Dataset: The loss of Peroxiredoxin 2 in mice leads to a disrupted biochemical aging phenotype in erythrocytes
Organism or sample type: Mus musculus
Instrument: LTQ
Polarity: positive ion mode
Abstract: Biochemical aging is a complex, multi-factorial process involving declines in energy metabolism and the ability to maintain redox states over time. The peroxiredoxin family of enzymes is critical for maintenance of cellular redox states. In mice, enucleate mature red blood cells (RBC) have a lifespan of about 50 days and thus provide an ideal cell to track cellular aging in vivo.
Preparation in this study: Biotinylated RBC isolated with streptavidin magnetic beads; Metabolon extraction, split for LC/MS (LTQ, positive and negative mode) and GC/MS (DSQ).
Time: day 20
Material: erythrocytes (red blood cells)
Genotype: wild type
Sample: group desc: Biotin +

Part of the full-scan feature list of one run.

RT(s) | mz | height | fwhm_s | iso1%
305 | 696.7 | 1.1e4 | 2 | -
305 | 646.3 | 1.1e4 | 7 | -
305 | 635.9 | 1.1e4 | 6 | -
305 | 294.1 | 3.4e4 | 6 | -
305 | 719.6 | 2.0e4 | 8 | -
305 | 334.4 | 1.6e4 | 3 | -
305 | 708.7 | 1.6e4 | 7 | -
305 | 495.0 | 1.0e4 | 2 | -
305 | 424.4 | 4.7e4 | 2 | -
305 | 477.7 | 3.6e4 | 2 | -
305 | 449.5 | 2.3e4 | 8 | -
305 | 815.6 | 2.2e4 | 3 | 73
305 | 778.4 | 2.2e4 | 3 | 40
305 | 754.7 | 2.1e4 | 3 | 63
305 | 502.2 | 1.9e4 | 4 | -
305 | 771.2 | 1.5e4 | 6 | -
305 | 530.2 | 1.3e4 | 7 | -
305 | 641.4 | 1.3e4 | 5 | -
306 | 831.0 | 6.2e4 | 2 | 27
306 | 415.3 | 6.0e4 | 4 | -
306 | 149.2 | 6.0e4 | 2 | -
306 | 447.2 | 5.4e4 | 2 | -
306 | 558.3 | 3.4e4 | 3 | -
306 | 854.5 | 3.1e4 | 3 | -
306 | 586.1 | 3.0e4 | 4 | -
306 | 848.6 | 2.6e4 | 2 | -
306 | 453.3 | 7.9e4 | 3 | -
306 | 830.3 | 5.3e4 | 4 | -
306 | 460.3 | 4.1e4 | 3 | -
306 | 563.5 | 3.1e4 | 4 | 45
306 | 528.3 | 3.1e4 | 6 | 49
306 | 853.8 | 2.8e4 | 6 | -
306 | 828.2 | 2.7e4 | 2 | -
306 | 523.1 | 2.4e4 | 3 | -
306 | 602.5 | 2.0e4 | 3 | -
306 | 406.5 | 1.5e4 | 11 | -
306 | 867.3 | 1.4e4 | 2 | -
306 | 565.5 | 1.4e4 | 3 | -
306 | 560.6 | 1.3e4 | 2 | -
306 | 570.0 | 1.2e4 | 8 | -
307 | 227.2 | 4.0e4 | 7 | -
307 | 575.5 | 2.6e4 | 2 | 59
307 | 430.2 | 2.1e4 | 4 | -
307 | 165.0 | 7.3e4 | 33 | -
307 | 330.1 | 6.8e4 | 5 | -
307 | 273.2 | 5.8e4 | 5 | -
307 | 459.1 | 5.4e4 | 2 | -
307 | 460.0 | 4.8e4 | 5 | -
307 | 353.5 | 3.9e4 | 3 | -
307 | 309.2 | 3.4e4 | 3 | -
307 | 619.5 | 3.2e4 | 4 | -
307 | 834.2 | 2.9e4 | 4 | -
307 | 650.5 | 2.3e4 | 10 | 58
307 | 838.5 | 2.1e4 | 5 | -
307 | 444.4 | 2.1e4 | 3 | -
307 | 592.5 | 1.8e4 | 8 | -
307 | 797.4 | 1.7e4 | 5 | -
307 | 723.5 | 1.4e4 | 2 | -
307 | 559.5 | 1.1e4 | 4 | -
307 | 805.4 | 8.8e4 | 3 | 58
307 | 399.3 | 7.5e4 | 2 | -
307 | 834.7 | 7.2e4 | 4 | -
307 | 422.2 | 7.1e4 | 2 | -
307 | 423.3 | 7.1e4 | 2 | -
307 | 836.1 | 6.4e4 | 3 | 55
307 | 440.3 | 5.9e4 | 4 | -
307 | 421.2 | 5.7e4 | 2 | -
307 | 809.1 | 5.5e4 | 3 | -
307 | 707.4 | 5.5e4 | 3 | -
307 | 310.1 | 5.1e4 | 2 | -
307 | 828.9 | 4.4e4 | 3 | 64
307 | 804.4 | 4.4e4 | 3 | -
307 | 393.4 | 3.1e4 | 4 | -
307 | 312.4 | 3.0e4 | 4 | -
307 | 734.3 | 3.0e4 | 1 | -
307 | 832.6 | 2.9e4 | 3 | -
307 | 664.5 | 2.7e4 | 3 | 62
307 | 852.7 | 2.7e4 | 3 | -
307 | 461.2 | 2.7e4 | 4 | -
307 | 524.1 | 2.7e4 | 4 | -
307 | 818.2 | 2.2e4 | 3 | -
307 | 713.4 | 1.9e4 | 3 | -
307 | 462.2 | 1.9e4 | 4 | -
307 | 788.5 | 1.8e4 | 5 | -
307 | 376.2 | 1.8e4 | 8 | -
307 | 850.0 | 1.7e4 | 3 | -
307 | 703.4 | 1.7e4 | 6 | -
307 | 770.4 | 1.7e4 | 2 | -
307 | 534.4 | 1.5e4 | 9 | -
307 | 491.4 | 1.5e4 | 8 | -
307 | 843.6 | 1.4e4 | 6 | -
307 | 725.4 | 1.3e4 | 2 | -
307 | 594.6 | 1.2e4 | 3 | -
307 | 583.3 | 1.2e4 | 5 | -
307 | 589.7 | 1.1e4 | 4 | -
308 | 358.4 | 6.4e4 | 2 | -
308 | 663.5 | 3.6e4 | 5 | -
308 | 666.4 | 1.8e4 | 4 | -
308 | 760.6 | 1.6e4 | 5 | -
308 | 810.3 | 8.0e4 | 2 | -
308 | 835.1 | 7.1e4 | 5 | -
308 | 859.0 | 6.5e4 | 3 | 38
308 | 450.2 | 4.3e4 | 3 | -
308 | 379.2 | 2.9e4 | 4 | -
308 | 861.1 | 2.7e4 | 2 | -
308 | 512.2 | 2.6e4 | 7 | -
308 | 704.3 | 2.6e4 | 5 | -
308 | 749.4 | 2.5e4 | 2 | -
308 | 452.5 | 2.1e4 | 4 | -
308 | 532.2 | 1.8e4 | 6 | -
308 | 659.4 | 1.8e4 | 3 | -
308 | 113.2 | 1.7e4 | 16 | -
308 | 652.0 | 1.3e4 | 5 | -
308 | 430.5 | 7.1e4 | 2 | -
308 | 388.3 | 5.9e4 | 2 | -
308 | 306.1 | 5.7e4 | 2 | -
308 | 679.6 | 5.5e4 | 3 | -
308 | 272.1 | 4.6e4 | 2 | -
308 | 661.6 | 4.1e4 | 3 | -
308 | 655.2 | 4.0e4 | 2 | -
308 | 656.7 | 3.9e4 | 3 | -
308 | 505.3 | 3.8e4 | 3 | -
308 | 334.1 | 3.4e4 | 4 | -
308 | 406.1 | 2.4e4 | 2 | -
308 | 290.2 | 2.1e4 | 6 | -
308 | 557.3 | 2.0e4 | 5 | -
308 | 555.1 | 1.7e4 | 2 | -
308 | 615.3 | 1.6e4 | 4 | -
308 | 879.7 | 1.6e4 | 3 | -
308 | 697.1 | 1.5e4 | 4 | -
308 | 514.3 | 1.4e4 | 9 | -
309 | 435.1 | 7.9e4 | 4 | -
309 | 436.1 | 6.9e4 | 7 | -
309 | 477.9 | 6.4e4 | 4 | -
309 | 258.1 | 6.0e4 | 3 | -
309 | 795.4 | 4.6e4 | 2 | 56
309 | 304.1 | 4.1e4 | 3 | -
309 | 305.3 | 3.8e4 | 4 | -
309 | 780.3 | 3.3e4 | 6 | -
309 | 221.2 | 3.2e4 | 7 | -
309 | 829.2 | 2.7e4 | 4 | -
309 | 386.3 | 2.3e4 | 6 | -
309 | 657.4 | 2.1e4 | 5 | -
309 | 640.3 | 2.1e4 | 3 | -
309 | 500.2 | 1.9e4 | 6 | -
309 | 852.3 | 1.1e4 | 3 | -
309 | 276.3 | 7.4e4 | 3 | -
309 | 409.1 | 7.1e4 | 2 | -
309 | 387.2 | 7.1e4 | 1 | -
309 | 363.1 | 5.7e4 | 3 | -
309 | 364.2 | 5.7e4 | 2 | 39
309 | 718.4 | 5.1e4 | 2 | -
309 | 403.4 | 4.1e4 | 3 | -
309 | 392.2 | 3.0e4 | 4 | -
309 | 338.1 | 2.9e4 | 10 | -
309 | 903.9 | 2.8e4 | 6 | 76
309 | 724.0 | 2.7e4 | 3 | -
309 | 286.1 | 2.3e4 | 4 | -
309 | 519.3 | 2.0e4 | 2 | -
309 | 802.4 | 1.7e4 | 4 | -
309 | 645.3 | 1.6e4 | 3 | -
310 | 319.4 | 8.7e4 | 2 | -
310 | 259.3 | 7.4e4 | 2 | -
310 | 244.2 | 7.0e4 | 2 | -
310 | 292.1 | 6.8e4 | 2 | -
310 | 320.3 | 5.9e4 | 3 | -
310 | 784.5 | 5.4e4 | 3 | 79
310 | 669.9 | 4.6e4 | 2 | -
310 | 331.2 | 4.0e4 | 5 | -
310 | 328.2 | 3.8e4 | 2 | -
310 | 672.5 | 3.6e4 | 3 | -
310 | 538.5 | 3.3e4 | 3 | -
310 | 783.7 | 3.1e4 | 3 | -
310 | 533.4 | 3.1e4 | 8 | -
310 | 449.1 | 2.3e4 | 6 | -
310 | 471.2 | 2.1e4 | 3 | -
310 | 616.5 | 2.0e4 | 3 | -
310 | 508.3 | 1.8e4 | 5 | -
310 | 478.8 | 7.4e4 | 2 | 43
310 | 677.9 | 6.0e4 | 2 | -
310 | 329.2 | 5.7e4 | 4 | -
310 | 288.1 | 5.4e4 | 4 | -
310 | 754.4 | 5.1e4 | 2 | 59
310 | 336.3 | 4.9e4 | 5 | -
310 | 468.4 | 4.7e4 | 2 | -
310 | 381.3 | 4.5e4 | 2 | -
310 | 694.5 | 3.8e4 | 2 | -
310 | 293.2 | 3.5e4 | 5 | -
310 | 699.9 | 3.3e4 | 2 | -
310 | 621.6 | 3.2e4 | 3 | -
310 | 443.4 | 2.6e4 | 6 | -
310 | 582.3 | 2.0e4 | 3 | -
310 | 800.9 | 1.8e4 | 3 | -
310 | 588.4 | 1.5e4 | 4 | -
310 | 496.5 | 1.2e4 | 4 | -
310 | 637.0 | 1.2e4 | 4 | -
310 | 351.5 | 4.9e4 | 1 | -
310 | 744.1 | 2.3e4 | 6 | -
310 | 566.0 | 1.8e4 | 5 | -
310 | 633.3 | 1.0e4 | 2 | -
311 | 398.2 | 7.2e4 | 5 | -
311 | 472.3 | 6.6e4 | 3 | -
311 | 477.4 | 6.0e4 | 1 | 48
311 | 317.2 | 4.0e4 | 1 | -
311 | 722.2 | 3.5e4 | 3 | -
311 | 175.0 | 8.7e4 | 1 | -
311 | 368.3 | 7.6e4 | 6 | -
311 | 350.5 | 4.7e4 | 3 | -
311 | 466.1 | 4.7e4 | 4 | -
311 | 467.3 | 3.5e4 | 5 | -
311 | 816.5 | 2.6e4 | 1 | -
311 | 771.8 | 1.9e4 | 2 | -
311 | 719.5 | 1.5e4 | 3 | -
311 | 776.4 | 7.8e4 | 3 | -
311 | 859.6 | 4.8e4 | 2 | -
311 | 335.3 | 4.6e4 | 3 | -
311 | 768.7 | 3.4e4 | 3 | -
311 | 782.5 | 3.3e4 | 6 | -
311 | 458.2 | 3.2e4 | 3 | -
311 | 374.4 | 2.6e4 | 6 | -
311 | 572.4 | 2.3e4 | 6 | -
311 | 757.4 | 2.1e4 | 1 | -
311 | 721.6 | 1.9e4 | 3 | -
311 | 144.2 | 1.6e4 | 4 | -
312 | 363.2 | 8.5e4 | 2 | -
312 | 213.2 | 7.2e4 | 2 | -
312 | 724.5 | 6.5e4 | 2 | 64
312 | 489.3 | 6.1e4 | 3 | 36
312 | 456.1 | 5.8e4 | 2 | 35
312 | 666.9 | 4.5e4 | 2 | -
312 | 993.9 | 4.1e4 | 2 | -
312 | 464.1 | 4.1e4 | 3 | -
312 | 738.4 | 4.0e4 | 2 | -
312 | 614.4 | 3.4e4 | 3 | -
312 | 664.0 | 3.3e4 | 2 | -
312 | 531.7 | 3.3e4 | 2 | -
312 | 690.2 | 3.2e4 | 5 | -
312 | 644.8 | 3.1e4 | 6 | -
312 | 796.5 | 3.1e4 | 6 | -
312 | 498.4 | 2.7e4 | 7 | -
312 | 665.6 | 2.2e4 | 4 | -
312 | 723.6 | 1.4e4 | 2 | -
312 | 673.3 | 1.2e4 | 2 | -
312 | 739.6 | 8.8e4 | 3 | -
312 | 768.4 | 8.0e4 | 3 | 59
312 | 318.1 | 3.9e4 | 8 | -
312 | 556.3 | 3.8e4 | 4 | -
312 | 465.2 | 2.6e4 | 6 | -
312 | 644.0 | 2.4e4 | 4 | -
312 | 814.8 | 2.1e4 | 4 | -
312 | 578.2 | 1.9e4 | 6 | -
312 | 752.6 | 1.7e4 | 2 | -
312 | 657.8 | 1.6e4 | 8 | -
313 | 245.3 | 7.6e4 | 5 | -
313 | 835.8 | 5.3e4 | 5 | -
313 | 800.2 | 3.6e4 | 4 | 68
313 | 455.6 | 3.5e4 | 4 | -
313 | 741.6 | 1.9e4 | 2 | -
313 | 629.8 | 1.6e4 | 5 | -
313 | 808.7 | 7.5e4 | 2 | 56
313 | 276.0 | 7.4e4 | 2 | -
313 | 834.5 | 5.9e4 | 3 | -
313 | 440.0 | 4.3e4 | 2 | -
313 | 679.6 | 4.1e4 | 3 | -
313 | 832.5 | 3.8e4 | 3 | -
313 | 225.2 | 3.8e4 | 10 | -
313 | 822.3 | 3.4e4 | 2 | -
313 | 712.9 | 3.1e4 | 3 | -
313 | 798.4 | 2.6e4 | 3 | -
313 | 502.3 | 2.5e4 | 6 | -
313 | 787.8 | 2.3e4 | 2 | -
313 | 831.4 | 2.3e4 | 3 | -
313 | 444.2 | 2.1e4 | 3 | -
313 | 848.5 | 1.6e4 | 5 | -
313 | 886.8 | 1.1e4 | 3 | -
313 | 432.4 | 7.7e4 | 2 | -
313 | 320.3 | 6.9e4 | 3 | -
313 | 390.4 | 6.4e4 | 5 | -
313 | 217.1 | 6.4e4 | 11 | -
313 | 837.6 | 5.8e4 | 4 | -
313 | 373.4 | 4.8e4 | 5 | -
313 | 315.2 | 4.3e4 | 6 | -
313 | 429.3 | 4.3e4 | 3 | -
313 | 780.7 | 4.2e4 | 3 | 65
313 | 407.1 | 4.2e4 | 3 | -
313 | 803.4 | 3.9e4 | 4 | -
313 | 104.2 | 3.8e4 | 2 | -
313 | 581.6 | 3.1e4 | 2 | -
313 | 505.3 | 2.9e4 | 3 | -
313 | 738.1 | 2.9e4 | 6 | -
313 | 851.7 | 2.6e4 | 2 | -
313 | 772.1 | 2.5e4 | 2 | -
313 | 818.4 | 2.3e4 | 3 | -
313 | 524.4 | 2.0e4 | 7 | -
313 | 487.3 | 1.9e4 | 3 | -
313 | 608.4 | 1.8e4 | 2 | -
313 | 529.4 | 1.7e4 | 4 | -
313 | 540.4 | 1.7e4 | 2 | -
313 | 602.4 | 1.6e4 | 3 | -
313 | 705.3 | 1.5e4 | 4 | -
313 | 880.0 | 1.5e4 | 5 | -
313 | 527.7 | 1.5e4 | 2 | -
313 | 580.3 | 1.1e4 | 4 | -
313 | 685.4 | 1.0e4 | 2 | -
314 | 366.3 | 7.9e4 | 3 | -
314 | 662.5 | 3.6e4 | 4 | 49
314 | 159.1 | 3.5e4 | 4 | -
314 | 223.2 | 3.4e4 | 4 | -
314 | 174.5 | 2.8e4 | 4 | -
314 | 550.9 | 2.4e4 | 4 | -
314 | 238.4 | 2.4e4 | 3 | -
314 | 488.0 | 1.8e4 | 3 | -
314 | 116.2 | 1.6e4 | 5 | -
314 | 666.0 | 1.6e4 | 5 | -
314 | 162.1 | 1.2e4 | 2 | -
314 | 259.3 | 8.0e4 | 3 | -
314 | 835.0 | 6.8e4 | 2 | -
314 | 242.3 | 2.8e4 | 5 | -
314 | 523.6 | 2.7e4 | 8 | -
314 | 473.5 | 2.0e4 | 7 | -
315 | 258.1 | 8.8e4 | 2 | -
315 | 413.2 | 8.3e4 | 10 | -
315 | 362.2 | 7.5e4 | 5 | -
315 | 265.2 | 5.7e4 | 3 | -
315 | 786.5 | 4.1e4 | 5 | -
315 | 235.2 | 4.0e4 | 6 | -
315 | 758.5 | 3.5e4 | 5 | -
315 | 715.8 | 2.9e4 | 4 | -
315 | 718.9 | 2.9e4 | 2 | -
315 | 681.8 | 1.5e4 | 4 | -
315 | 190.2 | 1.5e4 | 7 | -
315 | 146.2 | 1.3e4 | 3 | -
315 | 365.2 | 7.6e4 | 2 | -
315 | 590.1 | 6.0e4 | 1 | -
315 | 546.3 | 4.2e4 | 3 | -
315 | 547.3 | 4.0e4 | 12 | -
315 | 777.0 | 3.2e4 | 4 | -
315 | 691.2 | 3.1e4 | 3 | 54
315 | 179.1 | 2.0e4 | 17 | -
315 | 118.3 | 1.6e4 | 4 | -
315 | 884.8 | 1.5e4 | 2 | -
315 | 522.4 | 1.5e4 | 4 | -
315 | 684.6 | 1.1e4 | 2 | -
315 | 334.2 | 5.8e4 | 2 | -
315 | 838.4 | 5.5e4 | 7 | -
315 | 738.7 | 3.5e4 | 3 | -
315 | 332.2 | 3.4e4 | 4 | -
315 | 904.0 | 3.1e4 | 3 | -
315 | 737.6 | 3.0e4 | 4 | -
315 | 306.3 | 2.1e4 | 5 | -
315 | 763.1 | 1.9e4 | 4 | -
315 | 682.5 | 1.8e4 | 4 | -
315 | 543.6 | 1.7e4 | 4 | -
315 | 134.1 | 1.3e4 | 3 | -
316 | 272.1 | 6.9e4 | 2 | -
316 | 276.1 | 5.2e4 | 2 | -
316 | 674.5 | 4.4e4 | 3 | -
316 | 231.2 | 3.2e4 | 8 | -
316 | 785.5 | 3.1e4 | 2 | -
316 | 189.2 | 2.7e4 | 15 | -
316 | 694.0 | 2.3e4 | 2 | -
316 | 191.2 | 2.2e4 | 14 | -
316 | 530.4 | 1.7e4 | 2 | -
316 | 139.1 | 1.1e4 | 2 | -
316 | 227.2 | 5.7e4 | 7 | -
316 | 484.1 | 4.7e4 | 2 | -
316 | 481.3 | 4.4e4 | 6 | -
316 | 800.5 | 3.6e4 | 4 | -
316 | 100.2 | 2.5e4 | 8 | -
316 | 266.2 | 2.1e4 | 15 | -
316 | 654.9 | 1.5e4 | 3 | -
316 | 467.1 | 1.1e4 | 4 | -
317 | 754.0 | 8.7e4 | 2 | -
317 | 746.5 | 8.3e4 | 3 | -
317 | 314.1 | 7.5e4 | 2 | -
317 | 747.4 | 6.7e4 | 2 | -
317 | 344.2 | 6.7e4 | 2 | -
317 | 182.2 | 2.9e4 | 4 | -
317 | 656.9 | 2.7e4 | 4 | -
317 | 879.3 | 2.7e4 | 4 | -
317 | 760.9 | 2.1e4 | 2 | -
317 | 575.4 | 1.7e4 | 7 | -
317 | 739.9 | 1.6e4 | 2 | -
317 | 286.1 | 7.0e4 | 6 | -
317 | 860.7 | 6.5e4 | 4 | -
317 | 688.3 | 6.4e4 | 3 | 56
317 | 745.8 | 3.1e4 | 5 | -
317 | 744.5 | 2.9e4 | 2 | -
317 | 705.5 | 2.1e4 | 5 | -
317 | 192.2 | 2.1e4 | 8 | -
317 | 504.3 | 1.5e4 | 2 | -
317 | 876.4 | 1.2e4 | 2 | -
317 | 751.3 | 5.6e4 | 11 | -
317 | 724.0 | 3.2e4 | 4 | -
317 | 721.8 | 3.0e4 | 8 | -
317 | 578.5 | 2.9e4 | 4 | -
317 | 640.2 | 2.7e4 | 4 | -
317 | 695.1 | 2.3e4 | 5 | -
317 | 551.3 | 1.8e4 | 4 | -
318 | 228.2 | 4.3e4 | 10 | -
